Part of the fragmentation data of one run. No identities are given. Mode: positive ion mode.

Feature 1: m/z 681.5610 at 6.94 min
99.0772 86
108.0833 123
115.0716 151
117.0873 227
137.1039 71
157.1209 46
166.1259 88
175.1323 213
204.1511 58
233.1747 164
291.2200 67
337.1059 522
338.1093 123
349.2497 49
365.1358 999
366.1418 293
367.2655 53
681.5641 370

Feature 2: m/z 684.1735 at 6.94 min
83.0774 127
87.0392 111
99.0757 242
102.1000 142
108.0822 386
117.0868 903
137.1059 346
166.1256 244
175.1340 646
176.1342 142
204.1534 135
233.1741 298
291.2159 120
338.1143 129
365.1368 211
657.4835 120
681.5602 999
682.5692 571

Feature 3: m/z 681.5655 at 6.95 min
87.0418 65
99.0773 70
108.0808 85
115.0740 136
117.0887 283
137.1055 181
157.1187 62
166.1260 128
175.1307 225
195.1490 65
233.1729 140
291.2138 52
337.1046 549
338.1111 155
365.1369 999
366.1394 398
625.3823 95
681.5642 475

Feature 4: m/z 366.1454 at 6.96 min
126.1293 61
195.2094 70
203.0165 61
228.1390 82
243.0989 64
244.1036 51
265.2453 106
284.2995 61
339.1721 79
349.2413 91
366.1403 999

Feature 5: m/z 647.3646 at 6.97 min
85.0325 48
135.1159 41
148.0435 54
163.1467 81
209.0829 53
217.1003 51
233.1789 68
331.1959 53
334.1786 50
336.0348 44
337.1062 999
338.1059 200
338.3265 44
347.1454 50
509.2710 45
644.5596 59
645.3303 60
645.6002 50

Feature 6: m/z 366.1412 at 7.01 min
101.0532 24
203.0199 22
212.0357 28
231.1431 25
237.1040 39
243.1023 78
243.1334 26
244.0675 25
247.1025 26
247.2440 30
253.1112 31
266.3024 26
303.1303 27
305.2639 31
309.2192 26
341.0190 25
345.1565 26
366.1411 999

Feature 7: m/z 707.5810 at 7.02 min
97.0623 100
115.0713 115
117.0835 84
137.1128 74
138.1062 82
175.1309 90
253.8534 74
280.2884 74
283.2645 76
305.8817 82
331.2137 74
342.2367 74
365.1353 999
366.1382 280
482.2777 86
679.4106 86
705.8258 72
707.5835 401

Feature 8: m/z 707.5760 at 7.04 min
108.0815 279
117.0901 107
219.1371 81
237.0711 79
267.8529 93
272.1828 88
309.2956 86
320.7275 74
365.0715 79
365.0992 112
365.1361 999
366.1382 203
407.2843 74
409.7693 81
699.1619 79
701.0994 95
705.7235 122
707.5810 765

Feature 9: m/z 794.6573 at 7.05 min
117.0870 120
124.1197 66
207.0099 56
267.2696 62
286.8531 64
326.1235 50
337.1098 50
355.0851 56
362.2640 64
395.2708 54
457.2150 52
491.7215 60
519.8333 62
525.1991 52
539.3796 79
762.0980 60
791.2316 52
794.6542 999

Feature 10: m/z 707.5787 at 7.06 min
117.0865 169
137.1048 130
143.9638 79
155.0759 103
157.1235 109
175.1322 116
233.1741 120
244.1731 71
261.1442 77
273.1924 66
291.2119 83
365.0843 113
365.1362 999
366.1368 188
423.7592 68
524.3458 68
697.3597 64
707.5818 800

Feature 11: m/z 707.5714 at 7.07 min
97.0587 49
117.0868 60
118.0934 47
175.1334 89
176.1362 43
181.0916 63
195.1530 84
224.1726 83
365.1367 999
366.1381 274
389.0555 43
409.2859 44
467.8069 43
495.3216 43
563.3896 73
621.4100 50
704.5748 49
707.5778 482

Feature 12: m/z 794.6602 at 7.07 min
115.0724 74
117.0945 69
123.1288 69
156.9864 63
159.1344 110
175.1295 134
175.1516 80
215.1488 63
260.1814 71
273.1895 104
364.2537 99
393.3375 80
410.2694 106
473.3262 65
477.2824 58
481.3523 87
520.4671 78
794.6577 999

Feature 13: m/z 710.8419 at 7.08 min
81.0263 92
99.0769 239
108.0842 90
117.0895 95
157.1196 101
166.1252 180
176.1357 126
224.1660 124
272.1815 81
337.1064 90
365.1381 880
366.1311 223
399.2152 108
707.1512 175
707.4904 180
707.5838 999
708.5830 472
708.7166 124

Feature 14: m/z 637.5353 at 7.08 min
117.9551 84
133.0830 94
137.1293 136
175.1308 110
199.1356 78
217.0944 88
229.0057 81
252.2519 75
297.0564 71
333.1981 71
337.1147 75
365.3272 117
442.3528 75
465.2617 81
545.5380 81
573.4918 88
635.4283 81
637.5400 999

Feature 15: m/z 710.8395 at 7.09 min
117.0872 237
137.1041 115
157.1169 126
166.1229 73
175.1311 188
195.1458 122
215.1588 97
244.1674 97
264.1947 164
299.2821 113
302.7176 95
365.1366 946
366.1391 443
367.2666 89
505.3330 109
707.5790 999
708.5759 474
708.7722 73

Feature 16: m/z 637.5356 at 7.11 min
124.0815 73
144.0851 57
151.1034 54
194.1061 64
218.0376 57
251.1505 61
264.2805 61
322.1135 57
325.2000 57
353.2532 54
395.3667 61
405.0090 54
417.2119 64
543.2445 59
579.3796 84
584.5378 70
589.9639 59
637.5390 999

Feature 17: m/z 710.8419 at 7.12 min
108.0823 194
117.0874 272
157.1204 91
166.1278 130
175.1325 181
215.1503 150
233.1726 126
272.1960 99
291.2165 185
302.7073 109
365.0881 80
365.1426 437
366.1358 317
427.3207 80
621.4224 89
690.5718 74
707.5829 999
708.5844 476

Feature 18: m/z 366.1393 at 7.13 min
95.0804 61
137.0533 58
146.9955 52
157.0276 52
165.0394 61
211.0979 50
215.0278 50
220.0938 54
221.2293 54
244.1054 43
256.0599 54
279.0669 76
283.9799 43
321.1780 52
322.6774 80
362.8888 48
363.2088 45
366.1406 999

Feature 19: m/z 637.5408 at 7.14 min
123.0806 103
166.1205 87
233.0947 75
235.2125 85
243.1574 100
273.1896 94
295.0702 112
301.1543 97
313.3015 69
337.1026 81
338.1133 100
338.1512 69
341.0842 72
367.1480 85
371.1428 78
618.8477 87
635.5527 85
637.5408 999

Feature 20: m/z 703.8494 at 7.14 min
101.0539 105
101.0934 140
108.0811 320
115.0732 137
117.0866 309
166.1288 107
175.1303 201
217.1834 121
233.1751 252
291.2125 89
302.1267 91
309.2775 183
317.9450 97
359.1343 91
365.1395 999
366.1364 298
425.3125 91
541.3987 91

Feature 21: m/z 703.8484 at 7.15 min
83.0840 76
99.0779 235
108.0837 112
115.0726 123
117.0885 224
137.1045 289
166.1257 94
175.1275 132
233.1746 63
245.1704 63
337.0945 72
365.1375 999
397.0073 72
461.2299 74
498.0886 67
538.4962 69
701.5402 99
701.5837 128

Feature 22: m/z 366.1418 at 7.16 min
85.0977 73
95.0728 67
179.1359 73
213.0320 60
214.0241 64
225.2195 73
243.1055 127
244.1127 115
267.0220 60
295.1787 76
297.0239 67
304.9915 89
307.1503 64
308.1898 67
343.1236 64
349.2501 60
364.1691 67
366.1375 999

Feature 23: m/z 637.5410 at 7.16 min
133.0845 40
158.0883 65
190.1672 39
191.9870 44
217.0987 40
265.0735 59
283.2351 50
311.1321 49
365.1362 45
376.2297 44
403.3694 45
409.2383 45
472.9805 45
479.1694 50
577.3822 39
634.5474 44
635.3731 42
637.5373 999

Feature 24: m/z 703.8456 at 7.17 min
101.0924 214
108.0791 282
115.0742 193
117.0889 346
133.0848 99
166.1288 105
175.1318 328
224.1723 119
233.1711 179
234.1776 111
291.2183 105
292.2238 85
350.2823 89
365.1367 999
366.1412 278
395.1754 101
541.4177 129
644.3517 89

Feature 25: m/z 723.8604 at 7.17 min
233.1742 158
267.1759 104
325.2245 99
439.2135 137
495.2740 348
496.2650 161
496.3195 118
551.3276 139
552.3322 102
556.3776 94
607.3877 316
663.4490 999
664.4204 107
664.4595 351
665.4605 121
669.4497 112
685.4409 126
721.3830 96

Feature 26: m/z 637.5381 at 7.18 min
125.0948 53
163.0618 53
249.1383 53
288.9964 61
311.2903 50
343.3441 66
379.2430 57
384.3912 50
431.7784 53
492.2884 48
557.2640 48
563.3770 72
588.3997 48
621.6047 59
621.6440 48
633.4730 53
635.3884 68
637.5370 999

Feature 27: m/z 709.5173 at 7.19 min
115.0852 58
117.0872 66
173.1174 60
175.1316 166
194.0871 61
195.1449 82
215.1434 148
233.1714 134
252.2045 92
291.2148 103
337.1010 88
365.1365 999
366.1395 174
389.2518 61
447.2943 77
563.3749 64
621.4385 61
707.5814 320

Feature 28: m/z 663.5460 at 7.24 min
153.1267 79
191.1774 93
195.8061 136
283.2574 129
311.2912 159
313.2697 89
339.1140 86
374.0745 119
387.1815 89
421.1843 96
439.2081 189
466.2971 106
495.2529 212
495.2893 142
551.3299 370
607.3937 341
608.3903 205
663.5519 999

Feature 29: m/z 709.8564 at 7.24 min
79.0608 94
108.0814 146
117.0892 155
137.1051 105
157.1208 127
175.1266 57
186.1259 142
195.8212 57
233.1707 66
244.1645 124
365.1361 999
366.1405 115
369.1463 57
505.3270 61
563.3796 53
619.4113 54
621.4124 78
707.5748 153

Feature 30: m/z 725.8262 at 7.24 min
115.0731 184
117.0901 167
166.1279 143
175.1316 299
247.8264 258
342.2257 177
438.2908 209
473.7881 143
495.2650 630
496.2681 202
496.3335 237
551.3297 240
607.3862 292
663.4515 591
664.4495 365
685.4332 146
724.1864 150
725.8315 999

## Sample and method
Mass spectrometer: maXis
Study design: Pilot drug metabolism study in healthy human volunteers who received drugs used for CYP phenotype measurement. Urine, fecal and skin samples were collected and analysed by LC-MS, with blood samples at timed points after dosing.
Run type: blank
Data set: DrugMetabolism
Accession: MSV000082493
